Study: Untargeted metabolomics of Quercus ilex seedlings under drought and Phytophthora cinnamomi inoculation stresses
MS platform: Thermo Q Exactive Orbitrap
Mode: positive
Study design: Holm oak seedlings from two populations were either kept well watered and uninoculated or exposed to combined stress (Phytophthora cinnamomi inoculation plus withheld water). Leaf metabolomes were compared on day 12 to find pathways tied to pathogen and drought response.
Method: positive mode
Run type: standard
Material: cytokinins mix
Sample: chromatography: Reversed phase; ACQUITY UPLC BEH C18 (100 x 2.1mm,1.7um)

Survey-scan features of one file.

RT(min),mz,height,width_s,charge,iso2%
0.57,163.9837,1.7e5,5,-,-
0.57,436.3418,1.6e5,159,-,-
0.57,80.9734,1.6e5,157,-,-
0.57,379.8753,1.3e5,5,-,-
0.57,467.8080,1.3e5,18,-,-
0.57,183.9214,1.0e5,5,-,-
0.57,257.9219,1.0e5,7,-,-
0.57,168.9972,9.9e4,11,-,-
0.59,199.1691,9.1e4,20,-,-
0.60,273.1669,1.4e5,79,-,-
0.60,215.1248,1.1e5,11,-,-
0.60,202.9838,9.6e4,5,-,-
0.61,135.0439,8.7e4,4,-,-
0.61,191.0548,8.1e4,6,-,-
0.61,331.2087,7.7e4,5,-,-
0.61,174.1122,6.3e4,3,-,-
0.63,157.0863,6.9e4,3,-,-
0.63,261.1304,6.9e4,4,-,-
0.64,85.0283,9.6e5,247,-,-
0.64,158.9638,5.3e5,9,-,-
0.64,76.0392,8.2e4,10,-,-
0.64,230.1020,6.8e4,4,-,-
0.66,297.0823,7.7e4,6,-,-
0.67,152.9690,3.9e5,6,-,-
0.67,98.9806,3.1e5,75,-,-
0.67,171.0286,2.0e5,32,-,-
0.67,189.1272,1.9e5,376,-,-
0.67,207.0479,1.7e5,124,-,-
0.67,154.9643,1.4e5,12,-,-
0.67,151.0388,1.3e5,156,-,-
0.67,107.0701,1.2e5,12,-,-
0.67,197.0809,1.1e5,16,-,-
0.67,133.1010,1.1e5,12,-,-
0.68,139.0388,7.3e5,49,-,-
0.68,247.9377,5.0e5,141,-,-
0.68,103.0388,4.5e5,194,-,-
0.68,157.0495,4.1e5,344,-,-
0.68,347.8490,3.0e5,156,-,-
0.68,182.9908,1.5e5,100,-,-
0.68,198.9088,1.5e5,127,-,-
0.68,81.0334,1.3e5,159,-,-
0.68,137.0293,1.1e5,11,-,-
0.68,218.9196,8.7e4,5,-,-
0.70,201.9322,7.0e5,127,-,-
0.70,215.9115,6.6e5,122,-,-
0.70,130.9648,3.9e5,6,-,-
0.70,295.8778,3.4e5,124,-,-
0.70,107.9502,2.1e5,119,-,-
0.70,267.8828,1.7e5,114,-,-
0.70,171.9215,1.2e5,26,-,-
0.70,185.9372,1.1e5,14,-,-
0.71,184.9693,2.0e5,129,-,-
0.71,143.0020,1.6e5,121,-,-
0.71,144.0010,1.4e5,113,-,-
0.71,134.9867,1.2e5,109,-,-
0.71,173.9612,7.8e4,7,-,-
0.72,128.9506,9.0e5,117,-,-
0.72,129.0520,3.9e5,12,-,-
0.72,112.0391,1.0e5,44,-,-
0.72,311.9356,7.3e4,3,-,-
0.74,158.9610,8.2e5,112,-,-
0.74,159.9690,4.7e5,136,-,-
0.74,142.9663,3.5e5,132,-,-
0.74,146.9612,3.1e5,113,-,-
0.74,216.9193,1.4e5,110,-,-
0.74,236.9383,1.1e5,19,-,-
0.74,183.0288,1.1e5,14,-,-
0.74,146.9941,9.4e4,72,-,-
0.74,151.9650,8.4e4,12,-,-
0.75,168.0131,2.3e5,109,-,-
0.75,186.9557,2.0e5,107,-,-
0.75,142.9911,1.8e5,185,-,-
0.75,152.9973,1.1e5,52,-,-
0.75,114.0548,9.8e4,31,-,-
0.75,197.1171,8.5e4,16,-,-
0.75,416.8723,7.7e4,7,-,-
0.76,128.0191,2.6e5,143,-,-
0.76,165.0911,1.7e5,393,-,-
0.76,188.9783,1.5e5,262,-,-
0.76,185.9887,1.4e5,142,-,-
0.76,379.8755,1.3e5,5,-,-
0.76,174.9753,1.1e5,12,-,-
0.76,127.1116,1.0e5,54,-,-
0.76,174.9888,9.3e4,15,-,-
0.76,191.0547,7.5e4,7,-,-
0.78,182.0288,1.2e6,146,-,-
0.78,125.9861,6.9e5,17,1,-
0.78,98.5212,1.8e5,26,-,-
0.78,160.9768,1.8e5,136,-,-
0.78,236.9566,1.5e5,115,-,-
0.78,145.9973,1.2e5,98,-,-
0.78,130.0078,1.1e5,18,-,-
0.78,230.9353,9.0e4,4,-,-
0.78,160.9596,8.7e4,5,-,-
0.81,170.9814,6.5e5,145,-,-
0.81,190.9873,5.3e5,123,-,-
0.81,121.0507,4.8e5,9,-,-
0.81,200.9722,3.8e5,133,-,-
0.81,173.9771,2.1e5,136,-,-
0.81,181.0327,1.3e5,131,-,-
0.81,158.9720,8.8e4,16,-,-
0.81,184.9294,8.7e4,11,-,-
0.82,186.9924,7.0e5,154,-,-
0.82,238.9274,3.2e5,113,-,-
0.82,241.9356,1.6e5,141,-,-
0.82,193.9299,1.4e5,112,-,-
0.82,259.1472,1.2e5,154,-,-
0.82,72.0806,9.7e4,14,-,-
0.83,96.9608,2.4e5,120,-,-
0.83,275.9328,1.2e5,107,-,-
0.83,176.0916,1.1e5,155,-,-
0.83,170.9731,1.1e5,12,-,-
0.83,641.7797,1.0e5,21,-,-
0.85,115.0388,5.7e5,160,-,-
0.85,224.9481,5.3e5,138,-,-
0.85,121.1010,1.3e5,156,-,-
0.85,137.1323,9.7e4,44,-,-
0.85,249.8716,8.7e4,15,-,-
0.85,122.0598,8.1e4,9,-,-
0.86,345.8606,1.1e5,118,-,-
0.86,100.0756,7.4e4,8,-,-
0.87,114.9714,1.1e6,119,-,-
0.87,158.0027,1.8e5,141,-,-
0.87,111.0552,9.4e4,14,-,-
0.87,215.1249,8.4e4,7,-,-
0.87,181.9785,8.1e4,4,-,-
0.87,140.0105,7.7e4,6,-,-
0.87,155.9743,7.6e4,7,-,-
0.89,127.0752,1.8e5,52,-,-
0.89,215.9366,1.0e5,45,-,-
0.89,379.8754,1.0e5,7,-,-
0.89,196.0073,8.8e4,6,-,-
0.89,174.9808,8.6e4,4,-,-
0.90,153.0545,4.1e5,156,-,-
0.90,180.0336,1.4e5,132,-,-
0.90,110.0085,1.0e5,36,-,-
0.92,189.0047,9.6e4,18,-,-
0.92,230.9354,8.9e4,3,-,-
0.93,162.9912,4.4e5,16,-,-
0.93,103.0752,7.7e4,11,-,-
0.94,185.0124,1.4e5,159,-,-
0.94,268.9666,9.1e4,16,-,-
0.96,216.9792,1.1e5,38,-,-
0.97,130.9648,4.4e5,11,-,-
0.97,181.0494,3.1e5,162,-,-
0.97,268.1038,2.5e5,7,-,-
0.97,158.0268,1.1e5,17,-,-
0.97,173.9921,1.0e5,27,-,-
0.97,121.0283,9.9e4,36,-,-
0.97,204.0078,8.5e4,9,-,-
0.98,162.9913,4.4e5,17,-,-
0.98,195.0875,1.7e5,158,-,-
0.98,86.0599,1.3e5,155,-,-
0.98,95.0490,1.3e5,157,-,-
0.98,210.0970,1.1e5,45,-,-
0.98,152.1068,1.0e5,4,-,-
0.98,158.9766,1.0e5,18,-,-
0.98,181.1220,9.3e4,7,-,-
0.98,151.9651,9.0e4,10,-,-
1.00,183.9215,1.2e5,130,-,-
1.00,174.9753,9.7e4,9,-,-
1.00,216.9955,9.5e4,21,-,-
1.00,199.1691,9.3e4,8,-,-
1.00,225.1482,8.8e4,4,-,-
1.00,170.9899,8.1e4,15,-,-
1.01,99.4508,2.3e5,63,-,-
1.01,168.9972,1.3e5,109,-,-
1.01,327.8494,1.0e5,25,-,-
1.01,132.1018,1.0e5,49,-,-
1.01,171.1377,9.3e4,16,-,-
1.01,179.9776,7.9e4,18,-,-
1.01,170.9731,7.6e4,5,-,-
1.03,257.9219,1.2e5,104,-,-
1.03,89.9397,1.2e5,113,-,-
1.03,100.9566,1.0e5,17,-,-
1.04,130.9648,4.8e5,9,-,-
1.04,97.0646,9.4e4,52,-,-
1.05,243.9064,3.7e5,119,-,-
1.05,325.9150,1.5e5,142,-,-
1.05,171.9960,1.4e5,118,-,-
1.05,199.9432,1.3e5,127,-,-
1.05,392.2872,1.0e5,66,-,-
1.05,181.0862,9.8e4,7,-,-
1.05,307.9044,9.3e4,42,-,-
1.05,160.9596,8.6e4,16,-,-
1.07,263.0524,1.2e5,53,-,-
1.07,88.9522,1.2e5,45,-,-
1.08,153.9921,3.5e5,172,-,-
1.08,204.9687,1.5e5,127,-,-
1.08,135.9562,9.4e4,11,-,-
1.11,126.0548,1.8e5,295,-,-
1.11,219.1348,1.4e5,10,-,-
1.11,107.0282,8.9e4,8,-,-
1.12,170.9968,1.4e5,116,-,-
1.13,128.0704,1.5e5,155,-,-
1.13,160.0163,1.4e5,154,-,-
1.13,163.9874,1.3e5,20,-,-
1.13,183.0653,1.2e5,183,-,-
1.13,216.0854,1.0e5,88,-,-
1.13,379.8754,1.0e5,13,-,-
1.13,76.0392,9.7e4,52,-,-
1.13,176.9884,8.9e4,8,-,-
1.13,225.1482,8.1e4,7,-,-
1.15,173.9613,8.3e4,9,-,-
1.15,178.9957,8.2e4,13,-,-
1.16,223.9795,3.8e5,7,-,-
1.16,171.0285,1.6e5,11,-,-
1.16,237.9952,9.9e4,3,-,-
1.16,167.0309,9.3e4,7,-,-
1.16,236.9381,9.0e4,5,-,-
1.16,209.9274,8.8e4,23,-,-
1.18,107.0521,1.3e5,7,-,-
1.19,130.9648,4.3e5,3,-,-
1.20,91.9553,1.2e5,110,-,-
1.20,149.0960,1.2e5,43,-,-
1.20,168.9795,7.7e4,6,-,-
1.22,149.0232,3.1e5,150,-,-
1.22,136.0617,1.1e5,30,-,-
1.22,230.9354,1.0e5,12,-,-
1.22,158.9765,8.5e4,12,-,-
1.22,181.1221,7.7e4,7,-,-
1.23,157.0830,1.0e5,16,-,-
1.24,130.9648,5.0e5,11,-,-
1.24,163.9838,1.9e5,16,-,-
1.24,416.8723,1.0e5,12,-,-
1.24,95.0853,9.5e4,7,-,-
1.24,102.0548,8.9e4,10,-,-
1.24,99.9882,8.3e4,7,-,-
1.26,103.9553,2.0e5,299,-,-
1.26,185.9372,8.8e4,14,-,-
1.27,135.0439,9.9e4,118,-,-
1.27,121.0283,9.4e4,8,-,-
1.27,179.9775,8.6e4,9,-,-
1.29,131.0338,1.1e5,163,-,-
1.29,204.0078,1.1e5,53,-,-
1.29,174.9754,9.2e4,35,-,-
1.30,162.9913,4.4e5,24,-,-
1.30,195.9663,3.6e5,128,-,-
1.30,162.0759,2.8e5,373,-,-
1.30,131.0702,2.1e5,387,-,-
1.30,125.0024,1.4e5,119,-,-
1.30,158.0810,1.4e5,266,-,-
1.30,114.0548,1.0e5,14,-,-
1.30,132.9980,1.0e5,9,-,-
1.30,215.1249,1.0e5,23,-,-
1.30,103.0752,9.8e4,50,-,-
1.30,302.9411,9.7e4,66,-,-
1.31,146.0528,1.9e5,167,-,-
1.31,171.0654,1.6e5,118,-,-
1.31,543.8027,1.1e5,68,-,-
1.31,210.0970,1.0e5,43,-,-
1.31,188.0077,8.9e4,36,-,-
1.33,161.0443,1.9e5,169,-,-
1.33,163.1115,1.8e5,208,-,-
1.33,327.9039,1.1e5,87,-,-
1.33,137.0959,1.1e5,35,-,-
1.33,100.9566,9.3e4,21,-,-
1.33,249.8717,8.6e4,10,-,-
1.33,291.0861,7.5e4,8,-,-
1.34,99.0439,7.2e5,227,-,-
1.34,150.9642,2.1e5,115,-,-
1.35,139.9765,2.2e5,121,-,-
1.35,160.9596,8.9e4,16,-,-
1.35,135.9562,8.5e4,25,-,-
1.35,107.0282,7.6e4,9,-,-
1.37,105.9347,1.9e5,111,-,-
1.37,233.9220,1.9e5,123,-,-
1.37,189.0004,1.6e5,132,-,-
1.37,234.9074,1.0e5,19,-,-
1.37,171.1377,8.6e4,12,-,-
1.37,181.9785,8.4e4,18,-,-
1.37,184.0257,8.0e4,9,-,-
1.37,95.0853,8.0e4,12,-,-
1.38,89.0596,4.3e5,160,-,-
1.38,101.0232,1.5e5,139,-,-
1.38,283.2630,1.5e5,286,-,-
1.38,123.9452,1.2e5,110,-,-
1.38,271.2628,1.1e5,113,-,-
1.38,93.0546,9.0e4,29,-,-
1.40,151.0964,2.3e5,354,-,-
1.40,173.9613,8.9e4,8,-,-
1.41,130.9648,4.4e5,10,-,-
1.41,98.5204,2.4e5,29,-,-
1.41,171.9215,1.3e5,38,-,-
1.41,425.8263,1.1e5,123,-,-
1.41,416.8722,9.5e4,6,-,-
1.42,200.9470,5.0e5,191,-,-
1.42,172.9521,4.9e5,149,-,-
1.42,117.9345,1.3e5,110,-,-
1.44,146.0599,1.1e5,140,-,-
1.44,72.0806,1.0e5,19,-,-
1.44,158.0267,9.1e4,10,-,-
1.44,218.9197,8.9e4,14,-,-
1.44,170.9899,8.6e4,17,-,-
1.45,133.0494,1.8e5,206,-,-
1.45,174.9887,9.7e4,33,-,-
1.45,120.0443,7.3e4,9,-,-
1.46,213.9224,2.0e5,109,-,-
1.46,307.9044,1.1e5,5,-,-
1.46,179.9777,9.2e4,20,-,-
1.48,165.9756,1.9e5,152,-,-
1.48,163.9836,1.6e5,21,-,-
1.48,94.0650,1.0e5,47,-,-
1.48,134.0353,9.5e4,55,-,-
1.49,327.8495,8.3e4,6,-,-
1.50,164.0929,5.4e5,15,-,-
1.52,121.0283,9.9e4,18,-,-
1.52,189.0047,9.9e4,50,-,-
1.52,173.9613,7.5e4,7,-,-
1.53,179.1066,1.6e5,386,-,-
1.53,225.1483,1.0e5,30,-,-
1.53,157.0829,8.4e4,12,-,-
1.55,227.9380,1.1e6,145,-,-
1.55,231.9324,1.1e5,107,-,-
1.55,268.9666,9.3e4,9,-,-
1.55,173.9921,8.6e4,25,-,-
1.57,297.9203,1.3e5,123,-,-
1.57,158.9765,1.0e5,49,-,-
1.57,249.8718,9.8e4,11,-,-
1.57,181.9785,8.1e4,8,-,-
1.59,130.9648,4.7e5,9,-,-
1.59,215.9366,1.1e5,45,-,-
1.59,173.1170,9.2e4,12,-,-
1.61,149.0961,1.1e5,11,-,-
1.61,102.0548,8.8e4,19,-,-
1.63,416.8721,8.9e4,10,-,-
1.64,162.9912,5.2e5,16,-,-
1.64,206.1023,1.6e5,80,-,-
1.66,184.9295,8.8e4,6,-,-
1.66,134.0353,8.2e4,18,-,-
1.67,171.0286,2.1e5,45,-,-
1.67,163.9845,1.8e5,31,-,-
1.68,173.9921,1.1e5,44,-,-
1.68,263.0525,1.1e5,51,-,-
1.68,137.0251,9.8e4,30,-,-
1.70,139.0388,7.0e5,205,-,-
1.70,163.9709,2.2e5,89,-,-
1.70,197.1172,1.0e5,17,-,-
1.70,152.9973,9.6e4,51,-,-
1.70,127.0500,8.9e4,5,-,-
1.70,127.0348,8.7e4,12,-,-
1.71,311.8993,1.4e5,121,-,-
1.71,119.0338,1.4e5,142,-,-
1.71,197.0810,1.3e5,135,-,-
1.71,88.9523,1.1e5,86,-,-
1.72,112.0391,1.0e5,80,-,-
1.72,234.9074,9.3e4,15,-,-
1.72,184.0257,8.8e4,7,-,-
1.72,225.9427,7.8e4,7,-,-
1.74,163.9833,1.8e5,33,-,-
1.75,293.8889,2.3e5,128,-,-
1.75,163.9875,1.1e5,8,-,-
1.75,173.9613,8.7e4,6,-,-
1.77,130.9648,4.9e5,6,-,-
1.77,165.9624,1.4e5,145,-,-
1.77,275.8781,1.2e5,107,-,-
1.77,209.9274,1.1e5,64,-,-
1.77,174.9888,9.4e4,36,-,-
1.77,199.1691,9.0e4,34,-,-
1.78,307.9045,9.9e4,84,-,-
1.78,149.0595,7.5e4,7,-,-
1.79,119.9750,2.8e5,128,-,-
1.79,641.7799,1.0e5,81,-,-
1.79,114.0548,9.4e4,49,-,-
1.82,130.9648,5.1e5,7,-,-
1.82,130.0078,8.0e4,5,-,-
1.83,162.9914,4.2e5,7,-,-
1.83,181.9506,1.1e5,70,-,-
1.86,74.0680,1.3e5,127,-,-
1.86,100.0756,9.2e4,12,-,-
1.86,171.1378,8.0e4,17,-,-
1.86,416.8724,7.8e4,7,-,-
1.87,116.9718,1.3e6,172,-,-
1.87,176.9711,1.6e5,116,-,-
1.87,149.0961,1.2e5,26,-,-
1.87,117.9455,1.1e5,99,-,-
1.87,157.0830,9.7e4,16,-,-
1.89,125.9609,1.6e5,114,-,-
1.89,217.9537,1.2e5,124,-,-
1.89,343.3388,1.1e5,102,-,-
1.89,137.0250,9.5e4,8,-,-
1.89,76.0392,8.7e4,15,-,-
1.89,191.0548,8.3e4,7,-,-
1.90,100.9566,1.1e5,25,-,-
1.90,158.9721,9.5e4,43,-,-
1.90,249.8718,9.1e4,7,-,-
1.90,171.9216,9.1e4,16,-,-
1.92,116.9946,2.5e5,148,-,-
1.92,106.9918,1.1e5,118,-,-
1.92,189.0047,9.3e4,10,-,-
1.92,146.9941,9.2e4,21,-,-
1.92,173.9612,8.5e4,7,-,-
1.93,164.9728,1.4e5,22,-,-
1.93,107.0853,1.2e5,153,-,-
1.93,230.9354,7.7e4,7,-,-
1.94,98.5203,2.1e5,43,-,-
1.94,163.9868,1.1e5,10,-,-
1.94,111.0552,1.1e5,29,-,-
1.94,133.1010,1.1e5,58,-,-
1.94,218.9196,8.9e4,44,-,-
